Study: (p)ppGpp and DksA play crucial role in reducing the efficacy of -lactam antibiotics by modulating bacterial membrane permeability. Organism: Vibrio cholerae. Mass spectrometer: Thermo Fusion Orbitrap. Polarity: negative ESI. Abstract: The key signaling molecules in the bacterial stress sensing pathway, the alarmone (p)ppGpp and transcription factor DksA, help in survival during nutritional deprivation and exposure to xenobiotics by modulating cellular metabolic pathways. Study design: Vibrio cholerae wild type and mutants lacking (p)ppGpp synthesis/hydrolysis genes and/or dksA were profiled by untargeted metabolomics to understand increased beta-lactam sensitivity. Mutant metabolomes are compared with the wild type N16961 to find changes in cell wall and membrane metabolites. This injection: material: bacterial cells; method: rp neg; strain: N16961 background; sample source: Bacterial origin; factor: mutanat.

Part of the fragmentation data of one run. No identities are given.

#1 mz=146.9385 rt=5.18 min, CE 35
{"ms2": [[61.9881,999]]}

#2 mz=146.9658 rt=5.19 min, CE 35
{"ms2": [[61.9881,999]]}

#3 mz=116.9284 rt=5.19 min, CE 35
{"ms2": [[62.0480,41],[73.0290,136],[99.9255,999],[115.1207,40],[116.9282,830]]}

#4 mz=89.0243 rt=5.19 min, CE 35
{"ms2": [[60.9302,180],[72.6302,149],[74.5488,161],[83.6730,176],[89.0241,999]]}

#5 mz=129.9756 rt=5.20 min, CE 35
{"ms2": [[61.9881,999]]}

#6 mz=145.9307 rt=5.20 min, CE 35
{"ms2": [[61.9879,999],[80.8889,258],[94.0045,246],[101.0610,263],[101.9332,277],[123.0961,254]]}

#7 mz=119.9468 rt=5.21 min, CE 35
{"ms2": [[59.9282,64],[61.9881,999],[64.8269,78],[70.0237,66],[73.3579,64],[94.1633,72],[96.5850,67],[99.8319,75],[107.7660,70]]}

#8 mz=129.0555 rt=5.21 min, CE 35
{"ms2": [[50.9475,473],[51.7830,479],[53.5597,419],[53.7394,426],[61.9879,999],[89.5203,483],[90.5547,472]]}

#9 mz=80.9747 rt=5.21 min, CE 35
{"ms2": [[55.9000,890],[62.0437,943],[63.1699,947],[64.3724,837],[67.3454,758],[68.2405,745],[71.7784,883],[78.3361,999]]}

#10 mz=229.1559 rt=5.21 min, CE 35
{"ms2": [[86.8902,480],[90.0307,407],[93.0420,397],[132.9518,502],[138.9645,999],[149.9828,457],[149.9977,556],[150.0052,406],[150.0120,616],[153.8260,448],[154.9597,687],[182.9544,886],[189.8897,534],[216.1428,462],[229.1553,571]]}

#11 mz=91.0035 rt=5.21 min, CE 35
{"ms2": [[55.8564,999],[66.1208,923],[71.3250,886]]}

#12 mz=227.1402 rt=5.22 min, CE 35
{"ms2": [[52.0532,196],[73.9205,164],[75.0856,167],[92.9954,650],[102.9884,426],[119.1300,211],[119.9115,170],[130.9835,999],[158.9784,380],[162.9987,208],[209.8060,187],[227.1402,658]]}

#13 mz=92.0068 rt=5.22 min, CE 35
{"ms2": [[60.9604,816],[61.2908,855],[68.3150,826],[75.7682,999]]}

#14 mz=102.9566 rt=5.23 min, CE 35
{"ms2": [[57.6705,839],[62.6607,999],[94.3322,824]]}

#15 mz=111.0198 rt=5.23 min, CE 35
{"ms2": [[53.8942,956],[54.7429,984],[56.7345,999],[68.4175,858],[70.4578,889],[76.9036,979],[92.6331,884],[102.2254,981],[102.7250,887]]}

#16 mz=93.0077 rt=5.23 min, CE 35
{"ms2": [[57.4866,994],[67.2654,913],[73.4862,847],[75.7117,999]]}

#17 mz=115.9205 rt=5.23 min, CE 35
{"ms2": [[56.1680,894],[56.1951,779],[62.3298,806],[65.3689,842],[88.9425,765],[97.9311,839],[99.9255,999]]}

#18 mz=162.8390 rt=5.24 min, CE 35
{"ms2": [[77.9882,258],[118.9924,322],[149.9814,276],[149.9879,325],[150.0017,311],[150.0080,297],[150.0145,279],[162.8387,999]]}

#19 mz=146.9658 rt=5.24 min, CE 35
{"ms2": [[61.9881,999]]}

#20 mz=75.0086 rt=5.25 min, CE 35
{"ms2": [[52.7556,181],[75.0085,999]]}

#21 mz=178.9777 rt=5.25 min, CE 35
{"ms2": [[82.9979,116],[90.9979,999],[110.9675,132],[120.9748,123],[123.8885,130],[134.1439,142],[134.9878,998],[140.1553,129]]}

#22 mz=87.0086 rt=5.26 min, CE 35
{"ms2": [[52.5187,829],[52.9184,922],[55.0556,775],[59.3326,821],[75.1686,809],[87.0083,999]]}

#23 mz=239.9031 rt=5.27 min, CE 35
{"ms2": [[56.8215,875],[58.4814,794],[58.8242,784],[64.6934,862],[66.6433,936],[90.5089,944],[157.7650,931],[166.9549,923],[183.0662,999]]}

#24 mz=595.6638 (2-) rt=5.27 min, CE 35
{"ms2": [[66.8068,105],[78.9587,498],[96.9692,99],[111.0193,219],[119.9465,143],[124.9735,99],[158.9252,326],[164.9927,103],[173.5552,191],[248.0532,100],[272.9574,231],[384.9858,218],[390.8860,96],[402.9960,271],[442.1952,159],[595.6636,999],[603.2614,116],[617.2231,98],[736.3732,98],[788.3370,118],[904.4892,106],[991.2380,97]]}

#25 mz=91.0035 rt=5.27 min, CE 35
{"ms2": [[58.9723,999],[66.5380,833],[66.6047,832],[73.3757,916],[73.5501,875],[84.0525,883]]}

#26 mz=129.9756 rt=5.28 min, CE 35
{"ms2": [[61.9881,999]]}

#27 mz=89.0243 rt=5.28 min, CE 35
{"ms2": [[55.6999,131],[65.1592,131],[77.1108,162],[89.0242,999]]}

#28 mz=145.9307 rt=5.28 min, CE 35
{"ms2": [[55.0280,228],[61.9879,999],[83.0498,281],[105.8899,264],[121.0818,290]]}

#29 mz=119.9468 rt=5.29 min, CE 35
{"ms2": [[50.4834,106],[54.7610,93],[55.0030,97],[59.4938,88],[61.9881,999],[87.6421,86],[90.3791,87],[93.6315,87]]}

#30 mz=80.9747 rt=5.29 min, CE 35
{"ms2": [[57.4731,789],[58.7444,999],[69.9740,838]]}

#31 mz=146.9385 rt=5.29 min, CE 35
{"ms2": [[61.9881,999]]}

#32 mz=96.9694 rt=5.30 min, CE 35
{"ms2": [[69.6233,88],[73.5779,87],[78.9587,999],[79.9571,516],[84.3077,79]]}

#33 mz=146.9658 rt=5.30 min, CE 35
{"ms2": [[61.9881,999]]}

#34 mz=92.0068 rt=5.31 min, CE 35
{"ms2": [[53.6875,893],[57.6557,999],[60.6875,827],[67.0715,814],[72.0044,916],[73.2014,969],[83.4953,822]]}

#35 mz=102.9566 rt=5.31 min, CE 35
{"ms2": [[58.3273,999],[63.6783,819],[100.5455,794]]}

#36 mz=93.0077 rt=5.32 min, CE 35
{"ms2": [[52.0138,999],[52.9145,786],[55.0218,890],[87.9075,973]]}

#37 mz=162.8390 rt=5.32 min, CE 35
{"ms2": [[61.9880,518],[68.9356,303],[92.9810,267],[118.9923,304],[134.1250,300],[141.9942,260],[162.8386,999]]}

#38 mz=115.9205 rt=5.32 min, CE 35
{"ms2": [[80.6217,565],[90.7249,697],[99.9256,791],[115.9202,999]]}

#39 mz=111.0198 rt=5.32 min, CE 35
{"ms2": [[56.1741,687],[59.2727,741],[89.3715,865],[99.1888,699],[103.3346,714],[111.0196,999]]}

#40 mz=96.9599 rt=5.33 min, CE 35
{"ms2": [[78.9588,956],[79.9571,638],[89.8744,79],[96.9598,999]]}

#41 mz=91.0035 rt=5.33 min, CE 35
{"ms2": [[54.4448,999],[57.7376,777],[73.1947,926]]}

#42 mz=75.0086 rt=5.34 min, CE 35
{"ms2": [[50.7637,133],[56.9789,132],[58.2762,157],[75.0085,999]]}

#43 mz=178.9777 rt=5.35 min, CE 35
{"ms2": [[59.9801,207],[75.8784,158],[90.9979,913],[129.8444,187],[134.9878,999],[157.9346,161],[165.8343,156]]}

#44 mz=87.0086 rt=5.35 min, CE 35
{"ms2": [[57.5354,749],[64.3136,639],[69.0070,762],[74.4679,711],[76.8176,865],[87.0082,999]]}

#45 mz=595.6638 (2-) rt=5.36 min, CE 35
{"ms2": [[51.4293,92],[70.0383,94],[75.7988,84],[78.9587,427],[86.2392,97],[96.9692,83],[106.9375,99],[111.0195,89],[158.9251,168],[163.6308,90],[179.6648,82],[179.8481,88],[259.6886,81],[272.9569,187],[309.5339,84],[323.0298,117],[384.9862,110],[394.4522,95],[402.9954,277],[442.1944,147],[595.6641,999],[788.3286,108]]}

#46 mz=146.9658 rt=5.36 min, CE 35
{"ms2": [[61.9881,999]]}

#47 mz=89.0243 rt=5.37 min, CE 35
{"ms2": [[59.0135,143],[65.2977,107],[76.1835,114],[82.4719,120],[84.2929,104],[89.0241,999]]}

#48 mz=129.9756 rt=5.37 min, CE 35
{"ms2": [[61.9881,999]]}

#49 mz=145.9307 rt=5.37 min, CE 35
{"ms2": [[61.9879,999],[83.0499,566],[92.0331,274],[101.0606,771],[115.0395,274]]}

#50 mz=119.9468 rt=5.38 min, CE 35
{"ms2": [[55.8957,77],[61.9881,999],[64.0933,69],[99.9180,72]]}

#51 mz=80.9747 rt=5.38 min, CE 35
{"ms2": [[54.3838,893],[55.8110,999],[59.6559,796],[61.9560,859]]}

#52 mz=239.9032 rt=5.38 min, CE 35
{"ms2": [[53.9506,725],[111.0193,798],[118.0909,999],[138.9863,853],[168.1446,997],[200.8420,931],[205.2538,785],[235.9632,750]]}

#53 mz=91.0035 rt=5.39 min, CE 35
{"ms2": [[56.0463,999],[57.9736,905],[69.1004,829],[76.0640,945],[87.1065,878]]}

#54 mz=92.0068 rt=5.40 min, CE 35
{"ms2": [[50.1049,974],[71.5265,895],[75.5768,999],[78.5737,963],[82.2174,887],[88.0221,899]]}

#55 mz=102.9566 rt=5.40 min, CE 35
{"ms2": [[55.8054,975],[56.3846,827],[60.6872,999],[80.3208,994]]}

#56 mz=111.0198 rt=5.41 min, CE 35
{"ms2": [[56.1141,946],[57.2216,803],[58.9636,828],[61.5162,811],[65.9609,771],[74.3284,999],[77.2073,947],[100.4611,866]]}

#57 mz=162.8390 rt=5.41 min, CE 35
{"ms2": [[61.9881,484],[62.9724,326],[65.0945,317],[71.0436,310],[80.0037,321],[118.9921,544],[160.0717,391],[162.8385,999]]}

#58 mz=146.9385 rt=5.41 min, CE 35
{"ms2": [[61.9881,999]]}

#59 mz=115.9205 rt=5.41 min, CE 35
{"ms2": [[70.1103,575],[71.5267,564],[74.0245,618],[90.5041,627],[93.3648,561],[93.6290,593],[99.9254,952],[106.3188,595],[110.2495,547],[111.3643,534],[115.9204,999]]}

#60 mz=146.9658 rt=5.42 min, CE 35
{"ms2": [[61.9881,999]]}

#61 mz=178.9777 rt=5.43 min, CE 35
{"ms2": [[59.5135,155],[63.2343,140],[71.6016,149],[75.4476,185],[76.6960,157],[77.3385,138],[78.5233,150],[90.9979,887],[102.5503,159],[134.3661,165],[134.9875,999],[160.8129,150],[173.5541,318]]}

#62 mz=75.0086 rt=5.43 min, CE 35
{"ms2": [[55.9940,112],[66.8047,125],[69.7384,119],[72.4344,116],[75.0085,999]]}

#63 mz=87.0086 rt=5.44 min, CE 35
{"ms2": [[61.7217,999]]}
